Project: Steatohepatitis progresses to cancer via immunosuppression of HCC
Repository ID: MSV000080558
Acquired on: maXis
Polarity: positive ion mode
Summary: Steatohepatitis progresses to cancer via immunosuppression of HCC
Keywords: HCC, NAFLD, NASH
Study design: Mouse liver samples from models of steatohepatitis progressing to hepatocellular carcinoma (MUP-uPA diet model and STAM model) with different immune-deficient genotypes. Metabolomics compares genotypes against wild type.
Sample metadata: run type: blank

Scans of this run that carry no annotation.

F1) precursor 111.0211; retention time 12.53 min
# m/e Abundance
1 79.0013 245
2 84.9966 154
3 87.9850 94
4 88.0043 228
5 88.0431 67
6 97.0109 999
7 98.0079 94
8 100.0130 84
9 106.0158 97
10 107.0133 74

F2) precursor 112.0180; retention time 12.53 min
# m/e Abundance
1 79.0013 136
2 88.0041 591
3 89.0023 461
4 90.0006 124
5 97.0099 999
6 97.9482 189
7 98.0083 863
8 100.0135 620
9 101.9449 189
10 106.0156 804
11 106.9878 183
12 107.0154 597
13 108.8749 95
14 112.0166 142

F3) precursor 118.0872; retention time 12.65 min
# m/e Abundance
1 94.9457 62
2 118.0860 999

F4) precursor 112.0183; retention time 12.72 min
# m/e Abundance
1 83.0612 116
2 88.0054 999
3 93.0008 189
4 94.0013 134
5 97.0109 853
6 98.0087 548
7 98.0375 85
8 100.0139 262
9 101.0111 219
10 102.9576 122
11 104.9541 140
12 106.0166 579
13 107.0139 554
14 109.0202 366
15 110.0182 140

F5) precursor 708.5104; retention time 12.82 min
# m/e Abundance
1 313.2707 266
2 439.2035 477
3 495.2653 472
4 496.2777 270
5 497.2725 243
6 551.3333 445
7 552.3492 358
8 607.3911 586
9 608.3905 578
10 637.5158 325
11 663.4512 926
12 664.4584 609
13 704.9822 284
14 705.4763 999
15 706.1354 261
16 706.4454 247
17 706.4863 211
18 708.5120 802

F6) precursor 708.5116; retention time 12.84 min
# m/e Abundance
1 383.1415 352
2 439.2036 427
3 440.2035 188
4 495.2737 644
5 496.2721 407
6 551.3270 280
7 552.3291 188
8 607.3936 860
9 608.3999 424
10 663.4489 731
11 664.4590 595
12 704.4836 254
13 704.9706 182
14 705.4764 300
15 705.8019 381
16 705.9727 167
17 706.4727 188
18 708.5110 999

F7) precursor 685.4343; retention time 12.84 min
# m/e Abundance
1 136.1465 36
2 262.8949 32
3 265.1039 35
4 347.2584 39
5 387.3170 35
6 474.3082 35
7 495.2681 38
8 532.3856 47
9 549.8712 38
10 573.5035 29
11 597.9419 32
12 616.0604 39
13 668.7697 30
14 682.9924 66
15 683.4124 48
16 683.5109 30
17 683.5607 137
18 685.4378 999

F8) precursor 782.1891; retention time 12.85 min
# m/e Abundance
1 184.0751 955
2 186.1228 121
3 287.0023 167
4 299.0617 157
5 355.0716 239
6 356.0531 118
7 361.2702 201
8 371.1078 152
9 372.0959 102
10 373.1034 188
11 446.1228 135
12 447.1184 174
13 600.5231 104
14 779.2484 108
15 779.5046 144
16 780.5491 136
17 780.6033 165
18 782.1871 999

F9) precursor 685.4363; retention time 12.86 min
# m/e Abundance
1 96.0802 30
2 132.9847 25
3 139.0373 34
4 171.2119 31
5 213.1829 25
6 216.9164 25
7 345.2747 27
8 379.2346 26
9 458.7269 29
10 478.7585 26
11 517.0211 26
12 565.6710 27
13 617.5377 25
14 638.9755 31
15 643.5544 27
16 682.5413 39
17 683.5512 70
18 685.4360 999

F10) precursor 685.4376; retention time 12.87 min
# m/e Abundance
1 87.0423 26
2 125.0948 26
3 190.9082 25
4 293.0405 25
5 299.2594 41
6 306.9374 26
7 307.3074 40
8 381.1876 23
9 386.3207 28
10 476.4651 30
11 496.2752 27
12 676.2764 39
13 682.5311 40
14 683.1695 28
15 683.4424 46
16 683.5682 30
17 683.9199 30
18 685.4374 999

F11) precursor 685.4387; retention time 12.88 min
# m/e Abundance
1 165.0981 16
2 177.1609 16
3 283.2251 14
4 288.8622 18
5 352.9373 14
6 366.7501 13
7 427.7556 19
8 564.8934 22
9 576.6713 14
10 591.6812 17
11 608.4100 17
12 616.0291 18
13 616.4697 15
14 649.9157 16
15 682.6697 16
16 683.3388 24
17 683.5701 43
18 685.4357 999

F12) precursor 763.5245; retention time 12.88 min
# m/e Abundance
1 101.0710 893
2 102.0757 114
3 102.1302 90
4 176.9963 43
5 184.0726 999
6 185.0749 61
7 198.9728 45
8 343.0016 56
9 422.2939 49
10 716.7005 43
11 737.5002 62
12 747.5106 42
13 760.5317 65
14 760.5848 432
15 761.5103 52
16 761.5970 135
17 763.5229 89

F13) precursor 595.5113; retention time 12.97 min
# m/e Abundance
1 95.0903 52
2 121.1003 35
3 197.1124 39
4 201.1747 39
5 205.1942 38
6 257.0697 33
7 284.9010 42
8 301.0585 32
9 310.3047 47
10 314.2737 42
11 399.3376 35
12 501.4727 42
13 529.4827 65
14 548.6674 42
15 564.7694 40
16 566.3055 38
17 593.6391 42
18 595.5053 999

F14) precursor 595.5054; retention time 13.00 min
# m/e Abundance
1 83.0865 24
2 124.0462 26
3 184.8857 27
4 199.1541 22
5 205.0070 26
6 228.1412 23
7 338.3431 30
8 342.7885 29
9 362.9263 23
10 445.3687 23
11 501.4733 40
12 547.5095 31
13 548.5021 24
14 557.5255 24
15 558.3150 24
16 593.4100 52
17 593.6559 24
18 595.5079 999

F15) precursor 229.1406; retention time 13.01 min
# m/e Abundance
1 90.9794 33
2 119.9744 104
3 137.0618 57
4 145.9530 62
5 163.9656 40
6 164.9633 45
7 181.9695 50
8 184.8884 234
9 188.0806 66
10 188.9780 50
11 229.1394 999

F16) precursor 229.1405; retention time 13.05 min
# m/e Abundance
1 82.9436 63
2 91.9817 44
3 119.9793 91
4 130.0874 57
5 141.9831 30
6 146.9601 55
7 149.0735 34
8 163.9606 34
9 181.9780 78
10 182.8959 44
11 184.8871 25
12 186.9789 38
13 188.9746 38
14 189.1018 63
15 205.0059 49
16 211.0951 63
17 229.1401 999

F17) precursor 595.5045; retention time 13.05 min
# m/e Abundance
1 125.0995 23
2 259.0857 26
3 289.0692 20
4 293.1365 17
5 301.1552 18
6 322.7169 25
7 352.8026 41
8 367.4492 30
9 433.3010 18
10 506.1343 18
11 514.1157 21
12 529.4973 30
13 541.1335 19
14 575.5318 29
15 588.6528 18
16 592.5656 20
17 593.6616 21
18 595.5074 999

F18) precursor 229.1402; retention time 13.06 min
# m/e Abundance
1 90.9753 46
2 91.9805 48
3 119.9719 75
4 121.9751 38
5 129.9707 61
6 145.9496 143
7 146.0407 34
8 147.9487 79
9 148.0838 44
10 164.9643 34
11 184.8876 69
12 186.9828 107
13 187.0980 52
14 187.9842 46
15 189.1134 83
16 206.9979 36
17 215.0894 38
18 229.1393 999

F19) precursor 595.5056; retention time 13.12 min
# m/e Abundance
1 83.0846 13
2 106.0662 8
3 111.1144 10
4 132.9853 10
5 136.1160 8
6 190.9015 15
7 297.2579 16
8 314.2776 8
9 415.2722 11
10 454.0182 8
11 467.0035 10
12 481.7674 10
13 550.5682 11
14 551.0208 10
15 592.3736 12
16 592.3961 12
17 593.2933 10
18 595.5050 999

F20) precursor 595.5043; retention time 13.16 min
# m/e Abundance
1 90.9812 10
2 233.0495 11
3 281.1330 13
4 288.9560 9
5 294.9348 9
6 310.3231 10
7 339.0034 10
8 384.9635 13
9 445.2513 10
10 467.6591 10
11 500.4341 10
12 530.9708 9
13 547.4929 11
14 548.5389 14
15 575.5342 9
16 593.6514 21
17 593.9152 33
18 595.5058 999

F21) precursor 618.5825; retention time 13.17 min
# m/e Abundance
1 81.0687 122
2 121.1024 119
3 279.1838 116
4 351.2234 119
5 394.7701 109
6 505.4427 126
7 527.4823 533
8 528.4891 132
9 529.4938 142
10 571.5109 245
11 572.5189 112
12 573.5167 999
13 574.5240 605
14 575.5381 304
15 615.4665 172
16 615.5301 294
17 616.5303 149
18 618.5786 248

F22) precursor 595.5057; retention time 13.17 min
# m/e Abundance
1 95.0856 12
2 99.0797 12
3 135.0043 12
4 314.2985 13
5 328.3353 13
6 342.7747 12
7 374.2621 12
8 505.3336 10
9 529.5024 13
10 530.5136 11
11 546.4965 12
12 575.5427 27
13 592.5704 16
14 593.4080 27
15 593.6529 15
16 593.8387 10
17 593.9211 16
18 595.5068 999

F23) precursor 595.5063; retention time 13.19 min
# m/e Abundance
1 80.9476 13
2 97.1010 11
3 133.1007 9
4 158.9680 11
5 161.0178 9
6 181.1178 9
7 272.8932 9
8 283.2831 14
9 302.2856 10
10 314.2830 24
11 356.1671 9
12 447.2522 9
13 575.5481 13
14 576.5762 12
15 580.5320 11
16 592.4114 10
17 593.9066 10
18 595.5064 999

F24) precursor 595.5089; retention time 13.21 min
# m/e Abundance
1 261.1471 18
2 310.3100 29
3 321.9822 17
4 328.3193 17
5 363.1781 23
6 415.9423 17
7 529.4889 22
8 532.6635 16
9 546.4587 14
10 574.9473 17
11 575.5447 25
12 576.5435 20
13 591.0892 15
14 593.4040 27
15 593.4506 16
16 593.6566 25
17 593.8929 27
18 595.5069 999

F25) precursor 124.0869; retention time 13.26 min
# m/e Abundance
1 96.8975 11
2 124.0865 999

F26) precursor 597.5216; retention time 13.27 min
# m/e Abundance
1 430.9145 26
2 595.3849 84
3 595.5084 617
4 595.5854 27
5 595.9281 27
6 597.5186 999

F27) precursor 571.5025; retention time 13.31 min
# m/e Abundance
1 111.1223 87
2 119.0816 84
3 123.0442 92
4 150.9337 64
5 178.1314 64
6 184.8893 72
7 212.0568 74
8 228.2008 64
9 263.2650 64
10 273.1082 64
11 300.2947 67
12 301.2837 74
13 399.0639 64
14 568.3781 96
15 568.5479 67
16 569.4946 166
17 569.5646 104
18 571.5057 999

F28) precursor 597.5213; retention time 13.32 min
# m/e Abundance
1 223.1438 20
2 233.0140 26
3 300.2848 19
4 310.3081 17
5 319.1619 17
6 372.9697 21
7 427.2954 18
8 518.8325 25
9 530.2890 21
10 549.5057 20
11 551.5421 24
12 551.7255 22
13 582.5543 19
14 594.3240 20
15 594.4437 29
16 595.3942 59
17 595.5081 267
18 597.5234 999

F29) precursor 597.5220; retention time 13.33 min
# m/e Abundance
1 89.0627 15
2 125.1351 15
3 135.0822 14
4 162.9062 17
5 180.9780 18
6 203.0311 25
7 226.9363 14
8 240.9782 14
9 310.3135 27
10 312.2976 21
11 432.7878 15
12 433.9523 14
13 474.2462 17
14 567.3798 14
15 595.3840 37
16 595.5067 239
17 595.5734 16
18 597.5255 999

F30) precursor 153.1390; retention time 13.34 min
# m/e Abundance
1 97.0774 32
2 111.0949 66
3 124.0874 43
4 153.1403 999

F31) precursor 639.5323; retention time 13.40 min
# m/e Abundance
1 161.1436 114
2 184.8901 80
3 186.0757 83
4 189.1673 139
5 298.2901 111
6 337.2409 86
7 382.8123 80
8 392.3735 108
9 395.9768 120
10 446.9742 80
11 564.0005 123
12 576.4966 86
13 622.6390 111
14 622.9526 148
15 636.4446 96
16 637.4131 86
17 637.5250 314
18 639.5356 999

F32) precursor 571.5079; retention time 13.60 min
# m/e Abundance
1 204.0596 17
2 238.2488 17
3 247.0626 19
4 285.9292 20
5 299.1870 15
6 336.8507 18
7 427.8897 16
8 433.4023 23
9 451.3906 19
10 504.9590 17
11 510.4761 21
12 522.9123 17
13 524.9347 15
14 527.4702 19
15 568.2977 37
16 569.4429 21
17 569.4862 37
18 571.5063 999

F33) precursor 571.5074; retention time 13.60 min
# m/e Abundance
1 99.0851 16
2 204.0697 20
3 215.0239 16
4 215.1010 18
5 221.1315 16
6 226.9643 19
7 265.2329 19
8 283.8365 15
9 408.8113 16
10 434.8485 20
11 459.5097 18
12 529.5001 43
13 539.4617 23
14 552.5361 16
15 567.8675 17
16 569.4894 24
17 569.5606 23
18 571.5076 999

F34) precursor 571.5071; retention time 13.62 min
# m/e Abundance
1 86.0653 13
2 90.9779 25
3 200.8964 14
4 294.9396 13
5 301.2059 14
6 301.2726 16
7 311.8580 16
8 402.7305 23
9 528.8920 20
10 529.5023 26
11 539.5043 14
12 551.5425 22
13 557.5225 21
14 568.3781 16
15 568.5863 30
16 569.2570 18
17 569.4967 21
18 571.5109 999

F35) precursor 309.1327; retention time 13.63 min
# m/e Abundance
1 90.9795 110
2 98.9820 106
3 132.8943 97
4 140.9091 138
5 151.0128 106
6 172.9812 106
7 182.8978 87
8 190.9009 87
9 209.1248 78
10 216.8968 83
11 243.2064 97
12 290.2163 55
13 293.2199 147
14 307.1542 138
15 307.2598 147
16 309.1307 999

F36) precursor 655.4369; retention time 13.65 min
# m/e Abundance
1 165.1643 26
2 176.1341 42
3 197.1452 35
4 255.1334 46
5 400.2434 27
6 417.2166 34
7 417.2433 55
8 445.1889 31
9 445.2724 302
10 446.2808 126
11 447.2838 68
12 460.2954 410
13 461.3049 62
14 478.3194 37
15 557.4391 31
16 643.7868 36
17 652.1481 28
18 655.4356 999

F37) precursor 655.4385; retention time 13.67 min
# m/e Abundance
1 252.2813 38
2 346.9641 65
3 417.2447 128
4 418.2388 45
5 419.2468 38
6 420.2187 42
7 445.2697 338
8 446.2361 40
9 446.2847 156
10 454.0775 45
11 460.3012 367
12 461.2336 42
13 461.3050 47
14 528.8224 40
15 537.2135 50
16 571.5469 48
17 572.5166 43
18 655.4383 999

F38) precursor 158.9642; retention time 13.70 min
# m/e Abundance
1 90.9779 999
2 158.9604 102

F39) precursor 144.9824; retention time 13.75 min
# m/e Abundance
1 104.0465 113
2 117.9644 47
3 121.9671 999
4 123.9615 82
5 131.9624 166
6 144.9811 790

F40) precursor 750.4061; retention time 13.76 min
# m/e Abundance
1 331.1424 62
2 653.3235 42
3 693.3499 89
4 695.3497 120
5 709.3867 999
6 710.3839 424
7 711.3829 349
8 712.3839 139
9 713.3827 43

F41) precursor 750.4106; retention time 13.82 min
# m/e Abundance
1 693.3503 97
2 709.3821 999
3 710.3879 354
4 711.3826 355
5 712.3854 171

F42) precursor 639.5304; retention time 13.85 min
# m/e Abundance
1 190.9008 89
2 229.1457 86
3 233.1957 67
4 275.1803 80
5 281.2390 67
6 327.3374 83
7 328.3050 83
8 330.2686 191
9 331.2721 78
10 358.2150 72
11 418.0961 89
12 457.0110 89
13 466.5396 97
14 513.4969 92
15 547.3667 72
16 636.4353 155
17 637.5215 266
18 639.5336 999

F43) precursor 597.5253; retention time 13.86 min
# m/e Abundance
1 108.0913 18
2 132.9837 11
3 158.9625 10
4 226.9512 20
5 258.8859 10
6 282.2859 16
7 283.1143 13
8 303.1411 13
9 425.3719 10
10 533.9299 11
11 556.4585 11
12 561.1943 18
13 577.5311 10
14 578.5347 10
15 595.3881 20
16 595.5138 26
17 595.6532 16
18 597.5234 999

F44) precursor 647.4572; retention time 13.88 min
# m/e Abundance
1 102.1318 26
2 139.1098 22
3 147.0571 25
4 147.1194 36
5 148.1210 21
6 173.1204 25
7 189.1629 32
8 235.0510 62
9 246.9760 18
10 291.1145 79
11 329.1653 25
12 347.1772 157
13 385.2555 21
14 403.2395 33
15 441.3095 52
16 480.3088 23
17 631.7115 29
18 647.4586 999

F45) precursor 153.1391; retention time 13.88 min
# m/e Abundance
1 125.1075 45
2 153.1393 999

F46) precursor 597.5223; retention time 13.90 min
# m/e Abundance
1 97.0989 15
2 164.9164 24
3 169.0006 25
4 184.9522 16
5 198.0246 20
6 201.0472 16
7 226.9513 16
8 309.0895 19
9 328.3261 22
10 408.2081 21
11 433.2996 15
12 554.9430 16
13 578.5541 17
14 595.0116 15
15 595.3188 33
16 595.3873 29
17 595.5122 46
18 597.5259 999

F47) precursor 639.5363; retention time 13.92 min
# m/e Abundance
1 133.0841 58
2 148.9244 61
3 185.1378 52
4 185.9622 50
5 268.0569 43
6 313.2546 47
7 315.7376 60
8 471.0858 54
9 505.4155 52
10 593.6181 50
11 622.9535 70
12 623.1727 61
13 636.4446 123
14 637.1903 101
15 637.3926 60
16 637.4343 52
17 637.5248 159
18 639.5373 999

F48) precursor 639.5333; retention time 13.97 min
# m/e Abundance
1 153.0172 57
2 209.0459 49
3 226.9525 52
4 243.9426 39
5 278.2395 41
6 288.2382 51
7 307.2450 39
8 318.9703 44
9 321.2875 41
10 330.2672 49
11 333.1654 35
12 503.0378 38
13 622.9353 58
14 636.4221 43
15 637.1797 51
16 637.4677 57
17 637.5197 126
18 639.5291 999

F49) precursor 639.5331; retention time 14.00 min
# m/e Abundance
1 90.9785 43
2 95.0847 43
3 154.0820 50
4 157.1078 59
5 158.9679 60
6 197.0771 44
7 282.2715 87
8 330.0984 44
9 338.9463 67
10 345.2330 57
11 468.3252 60
12 514.9782 51
13 545.4068 46
14 594.5967 44
15 633.4603 48
16 636.4324 144
17 637.5213 225
18 639.5321 999

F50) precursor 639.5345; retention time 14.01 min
# m/e Abundance
1 90.9764 65
2 102.1282 71
3 199.0227 91
4 200.1252 109
5 302.2136 65
6 331.2593 120
7 385.3159 68
8 394.2610 109
9 446.6605 94
10 516.9755 76
11 622.7419 82
12 622.9178 106
13 636.3676 94
14 636.4312 232
15 637.4078 100
16 637.4507 150
17 637.5270 188
18 639.5368 999

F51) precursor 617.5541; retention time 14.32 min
# m/e Abundance
1 95.0844 77
2 123.0578 77
3 144.9973 86
4 184.1584 92
5 193.1259 92
6 255.2109 97
7 337.1692 112
8 373.3265 89
9 423.3539 94
10 445.4439 86
11 473.4030 89
12 526.4670 83
13 571.5239 312
14 573.3688 89
15 614.5163 163
16 615.4531 97
17 615.5269 289
18 617.5536 999

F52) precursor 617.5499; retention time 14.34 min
# m/e Abundance
1 81.0745 110
2 123.1087 81
3 189.1636 99
4 203.1456 115
5 264.1986 97
6 264.2560 75
7 269.2400 67
8 276.2506 105
9 294.7474 83
10 371.2935 102
11 433.4218 145
12 459.4170 70
13 546.8262 94
14 552.2617 99
15 571.5049 105
16 614.5106 115
17 615.5273 113
18 617.5533 999

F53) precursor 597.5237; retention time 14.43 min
# m/e Abundance
1 115.9681 29
2 125.1313 25
3 136.0616 31
4 195.0941 35
5 252.8763 29
6 254.2923 65
7 282.2786 25
8 294.9490 34
9 332.8866 26
10 337.9839 34
11 378.3478 29
12 437.1465 41
13 472.9908 27
14 555.3843 26
15 594.0692 32
16 595.3680 65
17 595.4825 33
18 597.5256 999

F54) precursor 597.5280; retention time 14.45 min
# m/e Abundance
1 176.1996 20
2 215.1660 29
3 226.9467 32
4 240.2666 23
5 277.2155 20
6 277.2771 16
7 294.9528 24
8 339.1062 20
9 352.8013 17
10 362.9381 21
11 435.4164 12
12 475.1830 18
13 531.4710 23
14 554.9946 16
15 594.5747 31
16 595.3782 42
17 595.4875 25
18 597.5238 999

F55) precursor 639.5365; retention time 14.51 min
# m/e Abundance
1 101.0715 122
2 186.8928 16
3 226.9565 17
4 330.2161 15
5 330.2529 24
6 492.8693 22
7 493.6730 17
8 500.9451 16
9 571.3873 17
10 636.4443 42
11 636.6923 19
12 636.9344 105
13 637.1912 83
14 637.4274 94
15 637.5242 29
16 637.6911 31
17 637.9374 19
18 639.5354 999

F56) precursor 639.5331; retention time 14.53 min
# m/e Abundance
1 101.0709 21
2 102.0721 19
3 330.2544 40
4 331.2588 30
5 434.9616 22
6 544.1146 19
7 628.9519 18
8 636.0628 17
9 636.4424 64
10 636.6693 17
11 636.9423 121
12 637.1915 63
13 637.4410 44
14 637.5238 28
15 637.7009 22
16 637.8358 17
17 637.9360 20
18 639.5346 999

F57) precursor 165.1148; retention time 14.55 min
# m/e Abundance
1 98.0621 54
2 119.9781 64
3 123.1023 56
4 124.0867 188
5 125.0910 38
6 136.0695 46
7 147.0921 67
8 148.0905 137
9 149.0545 78
10 165.1154 999

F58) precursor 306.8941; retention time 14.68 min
# m/e Abundance
1 90.9778 999
2 121.1034 99
3 149.1330 135
4 158.9671 188
5 216.8988 128
6 224.0119 99
7 238.9072 195
8 239.9110 96
9 240.9031 273
10 260.8858 96
11 261.8999 103
12 262.8863 142
13 263.2284 99
14 299.8805 99
15 300.9022 209
16 305.1503 322
17 305.2204 117
18 305.3044 677

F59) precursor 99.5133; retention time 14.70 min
# m/e Abundance
1 79.0042 99
2 80.0006 116
3 88.0049 559
4 88.9870 60
5 89.0019 288
6 90.0040 60
7 96.0105 82
8 97.0114 999
9 98.0090 200

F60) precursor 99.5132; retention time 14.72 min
# m/e Abundance
1 77.9999 55
2 87.0057 218
3 88.0065 451
4 96.0103 158
5 97.0105 999
6 98.0075 261

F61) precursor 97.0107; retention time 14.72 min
# m/e Abundance
1 82.9994 198
2 86.0078 256
3 87.0051 999
4 94.0122 192
5 97.0094 315

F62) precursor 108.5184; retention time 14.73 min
# m/e Abundance
1 77.0023 54
2 86.0084 91
3 87.0054 999
4 88.0048 51
5 95.0136 97
6 96.0111 504
7 98.0145 219
8 99.9458 42
9 104.0158 103

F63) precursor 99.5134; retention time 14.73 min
# m/e Abundance
1 78.0008 158
2 79.0009 59
3 87.0054 899
4 88.0053 353
5 89.0059 161
6 90.0026 41
7 90.9496 61
8 96.0096 492
9 97.0103 999
10 98.0077 174

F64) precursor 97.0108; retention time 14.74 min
# m/e Abundance
1 77.9948 133
2 86.0094 157
3 87.0051 999
4 88.0067 114
5 90.9497 105
6 97.0126 195

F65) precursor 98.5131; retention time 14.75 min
# m/e Abundance
1 77.9030 47
2 78.0008 155
3 87.0055 999
4 88.0061 151
5 88.0264 56
6 93.0027 54
7 95.0124 53
8 96.0095 651
9 97.0098 214

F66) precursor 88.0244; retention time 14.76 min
# m/e Abundance
1 74.9364 119
2 77.0006 293
3 78.0006 536
4 86.0075 999

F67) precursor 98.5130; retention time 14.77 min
# m/e Abundance
1 78.0008 126
2 87.0054 999
3 88.0068 47
4 88.0242 45
5 92.9543 41
6 96.0098 606
7 97.0096 238

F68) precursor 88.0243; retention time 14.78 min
# m/e Abundance
1 78.0018 482
2 81.9373 63
3 82.9979 178
4 86.0085 999
5 86.0896 102

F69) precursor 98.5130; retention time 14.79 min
# m/e Abundance
1 78.0006 81
2 86.0087 91
3 87.0053 999
4 88.0053 127
5 90.0093 42
6 90.9501 71
7 95.0135 55
8 96.0104 893
9 97.0109 100

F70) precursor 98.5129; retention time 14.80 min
# m/e Abundance
1 78.0000 127
2 86.0094 125
3 87.0051 999
4 90.9487 74
5 96.0104 606
6 97.0100 125

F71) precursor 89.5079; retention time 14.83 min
# m/e Abundance
1 78.0007 107
2 86.0079 90
3 87.0053 999

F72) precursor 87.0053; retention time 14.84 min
# m/e Abundance
1 76.9912 261
2 84.0115 242
3 87.0046 999

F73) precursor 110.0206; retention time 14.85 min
# m/e Abundance
1 78.0003 169
2 82.9977 56
3 86.0077 75
4 87.0054 999
5 88.0062 40
6 90.9488 40
7 96.0101 565
8 97.0106 48
9 98.0154 73
10 99.0141 378
11 105.0151 49
12 108.0189 42
13 110.0205 47

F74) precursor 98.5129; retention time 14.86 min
# m/e Abundance
1 77.9998 129
2 86.0075 70
3 87.0053 999
4 90.9481 50
5 95.0131 57
6 96.0103 710
7 97.0098 49
